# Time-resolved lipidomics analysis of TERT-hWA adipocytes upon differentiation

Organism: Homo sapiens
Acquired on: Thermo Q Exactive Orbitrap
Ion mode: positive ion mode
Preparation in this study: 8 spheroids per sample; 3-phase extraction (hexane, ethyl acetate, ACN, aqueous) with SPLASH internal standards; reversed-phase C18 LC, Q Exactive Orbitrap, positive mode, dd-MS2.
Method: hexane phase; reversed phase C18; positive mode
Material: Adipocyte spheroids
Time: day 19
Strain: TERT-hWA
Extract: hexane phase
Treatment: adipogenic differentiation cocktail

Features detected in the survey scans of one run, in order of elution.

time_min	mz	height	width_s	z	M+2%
21.09	446.8883	6.4e4	285	-	-
21.09	264.9283	6.2e4	51	-	-
21.09	285.2981	5.2e4	19	-	-
21.13	429.2405	2.2e5	30	1	-
21.13	358.2013	2.0e5	312	1	-
21.13	441.2977	1.5e5	43	-	-
21.13	393.2977	1.4e5	35	-	-
21.13	351.0994	1.1e5	27	-	-
21.13	587.5488	9.5e4	40	-	-
21.13	416.3740	8.6e4	362	-	-
21.13	374.0634	8.2e4	291	-	-
21.13	986.9123	7.2e4	13	-	-
21.13	469.3293	6.9e4	22	-	-
21.13	450.3578	6.8e4	40	-	-
21.13	299.1467	6.7e4	35	-	-
21.13	481.2845	6.3e4	19	-	-
21.13	400.8276	6.3e4	32	-	-
21.13	470.8124	5.4e4	24	-	-
21.13	448.3506	5.1e4	32	-	-
21.13	283.1515	4.8e4	22	-	-
21.18	933.7871	9.3e4	59	-	-
21.18	269.1362	6.3e4	43	-	-
21.18	355.2814	5.4e4	64	-	-
21.18	420.9683	5.0e4	32	-	-
21.22	914.8184	7.0e4	35	-	-
21.22	422.2903	6.3e4	240	-	-
21.22	400.2330	6.1e4	24	-	-
21.22	368.4251	5.6e4	46	-	-
21.22	253.1425	5.1e4	16	-	-
21.27	386.1517	9.2e4	731	-	-
21.27	300.2169	6.8e4	259	-	-
21.27	752.7912	6.1e4	30	-	-
21.27	332.9991	5.6e4	35	-	-
21.31	929.8356	1.7e5	48	-	-
21.31	881.6660	1.5e5	13	1	-
21.31	770.8515	1.4e5	366	-	-
21.31	881.8456	1.1e5	13	-	-
21.31	941.7162	9.4e4	21	-	-
21.31	1015.8515	8.9e4	13	-	-
21.31	256.1757	7.8e4	1161	-	-
21.31	462.1468	6.6e4	32	-	-
21.31	898.7799	6.0e4	21	-	-
21.31	284.2219	5.2e4	27	-	-
21.36	939.7138	2.5e5	16	-	-
21.36	1017.7321	1.9e5	16	1	-
21.36	992.8862	1.8e5	16	1	-
21.36	1085.7192	1.5e5	16	1	-
21.36	966.7341	1.3e5	16	-	-
21.36	859.7737	1.3e5	13	1	-
21.36	381.3407	6.2e4	154	-	-
21.36	257.0994	5.6e4	32	-	-
21.36	751.5639	4.9e4	19	-	-
21.40	917.8324	1.0e5	40	-	-
21.40	1075.6868	7.8e4	11	1	-
21.40	379.2514	5.3e4	19	-	-
21.40	460.3059	5.1e4	32	-	-
21.40	488.9559	4.9e4	21	-	-
21.45	646.4598	8.9e4	51	-	-
21.45	352.3061	8.6e4	1191	-	-
21.49	288.1803	6.0e4	67	-	-
21.49	317.1937	5.5e4	21	-	-
21.49	293.2100	5.3e4	40	-	-
21.49	272.2221	4.7e4	80	-	-
21.49	341.2668	4.5e4	29	-	-
21.54	940.7180	1.9e5	29	-	-
21.54	981.6897	1.1e5	11	-	-
21.54	835.7598	1.0e5	21	-	-
21.54	851.6557	8.9e4	11	-	-
21.54	322.2222	5.8e4	27	-	-
21.54	311.2209	5.5e4	13	-	-
21.54	1008.7046	5.4e4	21	-	-
21.54	702.5360	5.0e4	24	-	-
21.58	966.8695	2.2e5	16	1	-
21.58	1059.7037	2.0e5	16	1	-
21.58	991.7154	1.9e5	19	1	-
21.58	833.7599	1.9e5	13	-	-
21.58	954.8383	1.3e5	21	1	-
21.58	916.8318	1.2e5	32	-	-
21.58	989.8342	1.1e5	19	-	-
21.58	1049.6743	9.2e4	13	-	-
21.58	252.1809	6.4e4	593	-	-
21.58	406.2801	6.2e4	88	-	-
21.58	384.3470	5.6e4	27	-	-
21.58	516.4262	5.5e4	32	-	-
21.58	308.2067	5.0e4	45	-	-
21.62	855.6730	1.0e5	11	-	-
21.62	462.1472	7.1e4	62	-	-
21.67	271.2270	8.1e4	796	-	-
21.67	286.2011	4.7e4	13	-	-
21.71	325.2204	6.1e4	16	-	-
21.71	646.4594	6.1e4	19	-	-
21.71	762.8201	5.9e4	53	-	-
21.71	368.4249	5.2e4	19	-	-
21.71	278.1315	5.0e4	29	-	-
21.76	839.7473	8.5e4	16	-	-
21.76	326.2541	7.5e4	1194	-	-
21.80	834.7918	1.7e5	16	1	-
21.80	940.8540	7.4e4	11	-	-
21.84	895.7725	1.1e5	21	-	-
21.84	887.6839	9.4e4	11	-	-
21.84	963.8190	8.4e4	11	-	-
21.84	615.4869	5.9e4	32	-	-
21.84	359.2052	5.8e4	279	-	-
21.89	378.9008	8.2e4	250	-	-
21.89	288.2253	5.3e4	54	-	-
21.89	274.2013	5.2e4	51	-	-
21.93	358.2508	7.2e4	312	-	-
21.93	310.9133	5.0e4	81	-	-
21.93	368.2647	4.6e4	21	-	-
21.98	777.8135	5.6e4	242	-	-
21.98	257.0997	5.0e4	13	-	-
22.02	843.7419	1.5e5	19	1	-
22.02	808.7782	1.2e5	13	1	-
22.02	813.7322	1.1e5	16	-	-
22.02	286.2379	9.4e4	908	-	-
22.02	465.3777	6.1e4	277	-	-
22.02	368.4256	5.6e4	106	-	-
22.07	869.7568	2.1e5	37	1	-
22.07	951.7800	7.5e4	16	-	-
22.07	956.8660	6.0e4	21	-	-
22.07	262.0506	5.2e4	21	-	-
22.07	332.3314	4.6e4	16	-	-
22.11	841.6675	5.9e4	34	-	-
22.15	844.6882	1.1e5	78	-	-
22.15	325.2210	6.3e4	240	-	-
22.15	371.1629	4.8e4	27	-	-
22.20	414.1836	6.7e4	462	-	-
22.20	317.3054	4.5e4	13	-	-
22.24	546.8321	1.7e5	319	-	-
22.24	389.2542	5.9e4	59	-	-
22.24	264.9287	5.7e4	194	-	-
22.24	372.1364	5.3e4	117	-	-
22.29	624.8481	2.4e5	360	-	-
22.29	932.8615	2.0e5	38	-	-
22.29	626.8451	9.7e4	326	-	-
22.29	616.8163	9.1e4	370	-	-
22.29	646.4602	5.4e4	25	-	-
22.29	918.8505	5.1e4	33	-	-
22.34	464.3742	1.7e5	718	-	-
22.34	696.6080	1.0e5	14	-	-
22.34	719.8550	6.4e4	221	-	-
22.34	355.2820	5.6e4	57	-	-
22.34	672.7783	5.2e4	38	-	-
22.34	317.1941	4.5e4	16	-	-
22.38	538.8005	6.4e4	340	-	-
22.38	319.2845	4.8e4	51	-	-
22.43	447.9046	2.1e5	365	-	-
22.43	604.7907	5.8e4	303	-	-
22.43	321.2407	4.4e4	16	-	-
22.47	752.7916	5.8e4	256	-	-
22.47	606.7880	5.4e4	277	-	-
22.52	344.1047	8.1e4	1263	-	-
22.52	499.9055	5.9e4	274	-	-
22.52	666.6886	4.7e4	16	-	-
22.52	278.1319	4.3e4	19	-	-
22.56	402.3584	4.6e4	30	-	-
22.61	962.9121	1.1e5	16	-	-
22.61	896.7992	6.4e4	213	-	-
22.61	330.3007	4.8e4	136	-	-
22.66	893.8375	6.7e4	11	-	-
22.70	289.1415	4.5e4	16	-	-
22.75	614.8194	1.4e5	360	-	-
22.75	389.3464	4.6e4	44	-	-
22.84	371.1631	4.8e4	55	-	-
22.88	866.8186	6.1e4	19	-	-
22.88	429.8441	5.0e4	77	-	-
22.88	283.1755	4.1e4	16	-	-
22.93	958.8814	2.1e5	22	1	26
22.93	355.2893	5.0e4	19	-	-
22.97	963.8371	1.2e5	22	1	-
22.97	762.8219	4.8e4	22	-	-
22.97	886.7697	4.3e4	14	-	-
22.97	820.7800	4.1e4	33	-	-
23.02	682.8069	1.2e5	365	-	-
23.02	558.8577	1.1e5	368	-	-
23.02	421.8890	4.6e4	41	-	-
23.06	773.2758	4.8e4	41	-	-
23.06	305.1723	4.7e4	89	-	-
23.11	516.4271	4.6e4	22	-	-
23.11	317.1943	4.0e4	44	-	-
23.15	490.8699	1.6e5	367	-	-
23.15	430.2442	1.0e5	308	-	-
23.15	953.7946	9.4e4	19	-	-
23.20	576.5360	1.8e5	335	-	-
23.20	335.2562	5.0e4	49	-	-
23.20	287.9618	4.2e4	19	-	-
23.25	684.8042	7.0e4	298	-	-
23.25	355.2819	6.4e4	73	-	-
23.25	434.7808	4.8e4	116	-	-
23.29	268.1993	5.8e4	111	-	-
23.29	349.2369	4.1e4	36	-	-
23.34	439.8725	5.5e4	106	-	-
23.38	413.3237	4.7e4	30	-	-
23.38	646.4602	4.6e4	27	-	-
23.47	641.8386	9.2e4	360	-	-
23.47	672.7787	4.7e4	28	-	-
23.47	701.2559	4.4e4	14	-	-
23.47	399.1788	3.9e4	33	-	-
23.52	651.8674	7.6e4	346	-	-
23.52	927.7795	7.0e4	11	-	-
23.52	563.8223	6.1e4	300	-	-
23.52	305.2455	4.3e4	16	-	-
23.52	316.2122	4.2e4	73	-	-
23.57	278.2695	5.0e4	44	-	-
23.57	541.4515	4.8e4	49	-	-
23.57	310.9134	4.4e4	46	-	-
23.57	666.6885	4.1e4	27	-	-
23.61	319.2846	4.8e4	103	-	-
23.66	278.1318	5.8e4	49	-	-
23.66	291.1938	5.1e4	103	-	-
23.66	308.9407	4.4e4	24	-	-
23.66	762.8210	4.0e4	35	-	-
23.70	594.6025	4.9e4	51	-	-
23.70	289.1414	4.1e4	46	-	-
23.79	986.9123	8.8e4	16	1	-
23.79	577.5395	8.4e4	332	-	-
23.79	991.8673	6.5e4	13	-	-
23.79	327.1785	4.2e4	16	-	-
23.79	553.1985	4.1e4	78	-	-
23.84	880.8335	2.0e5	21	1	-
23.84	885.7898	1.5e5	19	1	-
23.84	368.2919	4.4e4	65	-	-
23.88	531.4781	5.0e4	104	-	-
23.88	352.2339	4.8e4	182	-	-
23.97	965.8518	2.4e5	19	1	-
23.97	306.9437	5.1e4	27	-	-
23.97	981.8252	5.1e4	11	-	-
23.97	263.6847	4.7e4	30	-	-
23.97	260.1496	4.4e4	40	-	-
23.97	363.3110	4.2e4	46	-	-
24.06	631.8099	5.3e4	189	-	-
24.06	321.2054	4.4e4	11	-	-
24.06	384.3475	4.2e4	56	-	-
24.06	317.1360	4.1e4	64	-	-
24.10	470.3335	4.6e4	54	-	-
24.10	258.1705	4.5e4	98	-	-
24.10	672.7782	4.3e4	37	-	-
24.10	615.5804	4.0e4	16	-	-
24.10	297.1688	3.9e4	13	-	-
24.15	402.3584	4.0e4	67	-	-
24.15	421.8890	4.0e4	21	-	-
24.19	646.4602	5.1e4	16	-	-
24.19	317.1941	4.8e4	19	-	-
24.19	309.1677	4.8e4	13	-	-
24.19	555.4667	4.7e4	43	-	-
24.19	341.2669	4.6e4	24	-	-
24.19	349.2370	4.6e4	43	-	-
24.19	497.8315	4.4e4	67	-	-
24.19	568.3253	4.4e4	54	-	-
24.19	330.2642	4.3e4	30	-	-
24.19	289.1414	4.2e4	48	-	-
24.19	298.2460	4.2e4	16	-	-
24.24	588.5530	6.4e4	326	-	-
24.24	255.1207	5.2e4	116	-	-
24.24	304.1758	4.6e4	69	-	-
24.24	281.1365	4.5e4	91	-	-
24.24	322.2228	3.9e4	21	-	-
24.28	560.5217	7.2e4	313	-	-
24.33	365.9195	5.4e4	51	-	-
24.33	385.2923	5.0e4	69	-	-
24.33	601.4723	4.3e4	56	-	-
24.37	371.1629	5.0e4	88	-	-
24.41	934.8808	2.2e5	19	1	-
24.41	939.8361	1.8e5	19	1	-
24.41	536.8036	7.9e4	334	-	-
24.41	356.3891	5.3e4	80	-	-
24.41	368.4255	5.1e4	67	-	-
24.46	406.7861	4.9e4	132	-	-
24.46	311.2946	4.5e4	32	-	-
24.46	369.2979	4.1e4	56	-	-
24.46	336.2021	3.9e4	30	-	-
24.51	305.2454	4.4e4	22	-	-
24.51	399.1786	4.3e4	51	-	-
24.51	701.2557	4.3e4	27	-	-
24.51	315.1498	4.2e4	22	-	-
24.60	429.3195	5.7e4	203	-	-
24.60	317.1942	4.3e4	22	-	-
24.64	298.2460	4.7e4	19	-	-
24.69	488.9564	5.4e4	295	-	-
24.69	330.1702	5.0e4	62	-	-
24.69	368.2920	4.3e4	40	-	-
24.73	413.3236	4.6e4	40	-	-
24.73	287.1474	4.1e4	86	-	-
24.82	351.0997	1.6e5	292	-	-
24.82	988.9283	6.6e4	21	-	-
24.82	908.8650	6.2e4	29	-	-
24.82	993.8827	5.4e4	16	-	-
24.82	291.1938	4.5e4	35	-	-
24.82	699.7969	4.1e4	24	-	-
24.82	257.1750	3.9e4	40	-	-
24.87	559.5182	1.6e5	653	-	-
24.87	284.2223	4.4e4	53	-	-
24.91	477.9062	4.0e4	27	-	-
24.96	258.2069	3.8e4	24	-	-
24.96	372.1363	3.8e4	35	-	-
25.00	422.8822	2.2e5	378	-	-
25.00	271.0332	6.0e4	204	-	-
25.04	570.4373	2.2e5	281	-	-
25.04	585.3762	4.0e4	27	-	-
25.09	515.8924	1.5e5	367	-	-
25.09	573.8507	1.0e5	370	-	-
25.09	341.9304	4.9e4	48	-	-
25.09	497.8314	4.3e4	32	-	-
25.09	361.8563	3.9e4	75	-	-
25.09	273.1098	3.7e4	24	-	-
25.13	513.3715	7.8e4	589	-	-
25.13	462.1473	7.3e4	161	-	-
25.13	504.8488	5.8e4	221	-	-
25.13	274.1885	4.4e4	59	-	-
25.13	421.8892	4.3e4	21	-	-
25.13	259.2055	3.9e4	21	-	-
25.17	709.8258	6.5e4	354	-	-
25.17	674.7752	5.1e4	35	-	-
25.17	327.1784	5.0e4	115	-	-
25.17	317.1361	4.7e4	37	-	-
25.17	402.3583	4.5e4	112	-	-
25.22	670.8386	4.8e4	43	-	-
25.22	304.3003	4.8e4	78	-	-
25.22	680.8675	4.6e4	131	-	-
25.22	317.1942	4.3e4	37	-	-
25.22	256.0796	4.2e4	99	-	-
25.22	378.2128	4.1e4	96	-	-
25.26	962.9124	1.2e5	19	1	-
25.26	967.8673	9.7e4	16	-	-
25.26	363.9301	9.1e4	354	-	-
25.26	420.9687	6.3e4	300	-	-
25.26	429.8439	5.8e4	178	-	-
25.26	439.8724	5.3e4	168	-	-
25.26	311.1845	4.1e4	43	-	-
25.31	334.1864	4.7e4	45	-	-
25.31	295.1157	4.5e4	51	-	-
25.31	413.3232	4.5e4	13	-	-
25.31	672.7781	4.5e4	43	-	-
25.31	323.1471	4.5e4	37	-	-
25.31	257.1750	4.2e4	22	-	-
25.35	571.4355	5.6e4	241	-	-
25.35	702.5371	4.5e4	72	-	-
25.40	355.2819	6.0e4	107	-	-
25.40	520.4376	4.9e4	45	-	-
25.44	310.2006	4.7e4	64	-	-
25.44	470.3334	4.4e4	103	-	-
25.44	286.2017	4.4e4	43	-	-
25.44	384.3475	4.2e4	32	-	-
25.44	336.2021	4.1e4	51	-	-
25.44	300.2537	3.7e4	24	-	-
25.49	263.6846	7.6e4	29	-	-
25.49	371.8851	5.2e4	245	-	-
25.49	315.1499	4.5e4	40	-	-
25.53	264.9286	5.0e4	45	-	-
25.53	672.5265	4.1e4	35	-	-
25.58	583.3783	4.5e4	22	-	-
25.62	478.9277	4.7e4	27	-	-
25.62	281.2109	4.2e4	61	-	-
25.62	371.1015	4.1e4	19	-	-
25.71	406.7859	5.2e4	24	-	-
25.71	272.2225	5.1e4	303	-	-
25.71	463.1315	5.1e4	136	-	-
25.71	701.2560	4.7e4	43	-	-
25.71	368.4255	4.5e4	66	-	-
25.71	409.9184	4.4e4	74	-	-
25.75	324.2382	3.8e4	21	-	-
25.80	258.1705	4.3e4	91	-	-
25.84	339.1419	4.8e4	93	-	-
25.84	298.2459	4.6e4	69	-	-
25.84	258.2069	4.0e4	24	-	-
25.89	332.3315	4.8e4	188	-	-
25.89	476.4187	4.5e4	40	-	-
25.89	497.8312	4.3e4	32	-	-
25.89	497.3983	4.3e4	21	-	-
25.89	399.3474	4.2e4	37	-	-
25.93	368.2920	5.1e4	85	-	-
25.93	601.4722	3.9e4	16	-	-
25.93	279.1936	3.8e4	51	-	-
25.97	454.2934	5.2e4	200	-	-
25.97	260.1496	4.7e4	109	-	-
25.97	309.1314	4.2e4	16	-	-
25.97	674.7750	4.0e4	27	-	-
26.02	719.8548	4.4e4	26	-	-
26.02	307.1892	4.3e4	37	-	-
26.02	421.8888	3.8e4	29	-	-
26.06	257.2113	4.0e4	32	-	-
26.11	612.8795	7.3e4	281	-	-
26.11	256.0795	4.4e4	47	-	-
26.15	322.2228	4.4e4	74	-	-
26.15	752.7920	4.4e4	32	-	-
26.15	538.1452	4.3e4	29	-	-
26.15	284.2223	4.1e4	55	-	-
26.15	311.2201	4.1e4	37	-	-
26.19	701.2557	5.4e4	134	-	-
26.19	355.2892	3.7e4	26	-	-
26.24	278.2693	5.1e4	143	-	-
26.24	818.7818	4.5e4	16	-	-
26.24	415.3167	4.4e4	69	-	-
26.24	358.2508	4.3e4	18	-	-
26.24	356.3891	4.2e4	37	-	-
26.24	361.8562	4.2e4	37	-	-
26.28	568.3257	4.2e4	96	-	-
26.28	468.8723	3.8e4	24	-	-
26.33	429.3194	5.3e4	68	-	-
26.33	304.3002	4.8e4	47	-	-
